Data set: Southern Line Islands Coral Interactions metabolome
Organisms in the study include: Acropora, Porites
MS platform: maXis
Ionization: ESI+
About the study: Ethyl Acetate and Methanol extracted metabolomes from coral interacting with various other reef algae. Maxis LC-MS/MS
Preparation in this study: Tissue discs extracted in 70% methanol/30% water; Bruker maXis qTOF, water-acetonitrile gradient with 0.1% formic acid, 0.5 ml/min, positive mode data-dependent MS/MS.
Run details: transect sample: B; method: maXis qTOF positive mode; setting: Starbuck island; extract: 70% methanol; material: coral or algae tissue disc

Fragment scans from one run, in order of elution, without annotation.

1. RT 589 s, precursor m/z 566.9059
158.9634:41 226.9509:100 284.3010:18 520.5771:27 548.5807:18 563.3748:22 563.3822:18 564.3793:25 565.3399:30 565.3492:33

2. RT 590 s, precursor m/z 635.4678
137.0987:18 158.9662:36 195.1000:24 226.9514:96 502.3896:20 522.3222:23 632.4210:23 633.3566:22 633.4323:100 633.5099:28

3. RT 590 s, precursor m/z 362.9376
158.9623:41 162.1249:13 193.0815:22 226.9480:53 237.1057:13 295.1133:21 305.2105:15 361.1619:34 361.2333:45 361.2709:100

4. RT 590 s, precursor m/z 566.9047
158.9639:23 165.1265:20 226.9501:100 282.3156:30 403.2193:23 520.5817:37 549.5699:21 563.3828:40 564.3836:65 565.3774:41

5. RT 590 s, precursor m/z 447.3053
106.9503:51 188.9864:35 197.1399:35 253.1421:35 333.1691:41 380.2713:35 445.2698:74 445.3316:100 445.3497:84 445.3566:80

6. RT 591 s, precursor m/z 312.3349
90.9791:63 100.0786:49 107.9655:51 109.1017:100 115.0964:60 135.1181:76 155.0399:57 186.1259:57 256.1787:61 256.2743:55

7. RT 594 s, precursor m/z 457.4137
123.1179:100 126.0873:42 135.1205:42 140.9828:44 168.1687:42 286.2066:40 319.0845:44 373.6715:40 399.3601:40 455.3191:67

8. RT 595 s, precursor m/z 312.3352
95.0522:79 107.0843:100 117.0542:55 137.9835:51 148.0744:54 187.0476:49 191.1337:59 225.0085:47 258.2792:65 266.2857:54

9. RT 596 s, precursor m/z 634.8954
226.9497:84 337.1960:23 362.9284:100 430.9101:50 433.3450:26 631.5020:31 631.5100:25 632.4434:45 632.5062:39 633.3483:27

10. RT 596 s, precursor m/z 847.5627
127.9423:36 137.0615:38 226.9493:50 355.0683:37 370.3968:48 430.9121:52 458.2155:41 466.5358:85 467.5474:100 845.7668:41

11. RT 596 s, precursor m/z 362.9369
137.0988:29 158.9629:100 179.1028:32 226.9526:52 241.2706:35 350.8132:31 361.1622:68 361.2271:98 361.2600:95 361.3515:38

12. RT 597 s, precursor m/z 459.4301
167.0735:40 232.1368:40 244.1294:46 257.0045:41 343.2166:45 357.2432:46 374.3336:41 446.7595:45 457.2868:62 457.4043:100

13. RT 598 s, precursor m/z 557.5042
117.0563:62 227.9559:63 487.4223:70 497.4397:59 498.2868:75 554.3582:84 554.8702:82 555.3292:91 555.4008:100 555.4675:73

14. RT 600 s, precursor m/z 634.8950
153.1303:15 158.9688:36 193.0841:15 193.1201:14 226.9517:100 277.1480:14 521.3121:19 631.5191:28 632.1641:15 632.5023:22

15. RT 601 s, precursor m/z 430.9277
90.9793:28 158.9638:72 226.9524:100 260.2763:26 261.1472:29 387.2976:26 429.2199:56 429.2569:48 429.2944:37 429.3661:29

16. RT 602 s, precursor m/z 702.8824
158.9662:24 226.9534:100 320.1539:13 362.9230:15 430.9180:18 699.4092:16 699.5351:15 699.9778:17 700.4761:28 700.5281:17

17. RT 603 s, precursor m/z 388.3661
163.0795:76 165.0882:69 183.0706:68 251.1265:65 255.1576:76 265.0987:66 271.1375:68 303.1863:74 330.0460:76 347.2220:100

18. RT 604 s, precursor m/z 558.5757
117.0906:49 222.9886:52 389.2151:76 447.2580:56 489.3618:68 541.3761:50 555.4111:76 555.4748:100 556.3690:68 556.4667:88

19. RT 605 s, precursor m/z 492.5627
168.0420:48 207.1079:49 223.0570:50 237.1179:49 263.1282:50 270.3156:100 423.2189:53 433.3379:50 445.3214:49 489.4041:50

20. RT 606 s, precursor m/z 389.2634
163.0715:56 173.1056:54 179.1062:54 189.9796:54 191.0647:56 205.0802:100 295.1885:57 317.1920:69 323.2288:60 387.2321:67

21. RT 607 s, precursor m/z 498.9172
90.9774:23 128.1407:17 158.9619:100 192.1534:17 226.9511:48 361.1615:19 414.3386:17 495.5800:26 496.3345:19 496.8318:29

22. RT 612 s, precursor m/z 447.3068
48.9244:33 106.9485:33 107.9698:36 137.8738:34 181.0001:31 251.1232:36 445.2076:33 445.2679:100 445.3442:80 445.3603:84

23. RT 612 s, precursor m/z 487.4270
202.7690:51 226.9519:100 236.7631:52 363.1096:49 402.3614:48 415.3762:67 421.2256:53 485.2831:71 485.3122:55 485.3756:91

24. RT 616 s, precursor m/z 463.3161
127.0345:70 242.2833:100 251.1924:48 270.3134:56 303.2274:49 343.3899:57 401.3093:67 432.2645:49 461.2766:85 461.3074:54

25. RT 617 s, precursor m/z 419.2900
264.1364:24 293.1389:36 299.0927:25 319.1516:24 327.1948:24 335.2141:26 347.1868:36 387.6656:26 417.2533:100 417.2993:34

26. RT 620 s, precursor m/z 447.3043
121.0618:42 158.9644:47 193.0869:62 259.0988:43 287.0795:51 351.8767:42 399.1855:39 445.2744:100 445.3315:91 445.3734:96

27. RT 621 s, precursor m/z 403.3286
111.0815:51 197.1275:57 245.0945:41 255.0175:51 261.1510:43 265.1049:40 313.2009:100 331.2081:65 346.2358:39 401.2594:86

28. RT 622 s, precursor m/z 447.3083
121.0608:31 211.0999:34 223.0929:42 235.1242:39 283.7472:31 377.2310:35 445.2334:51 445.2977:36 445.3231:30 445.3647:100

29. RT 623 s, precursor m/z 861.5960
217.1050:20 226.9489:36 382.4031:58 480.5585:46 481.5538:48 494.5669:100 495.5691:33 566.9111:26 657.2336:24 859.6376:28

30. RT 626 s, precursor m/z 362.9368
90.9753:18 158.9628:65 159.9661:17 185.0873:23 206.1267:16 207.1367:18 317.2276:16 361.1646:35 361.2246:100 361.2721:89
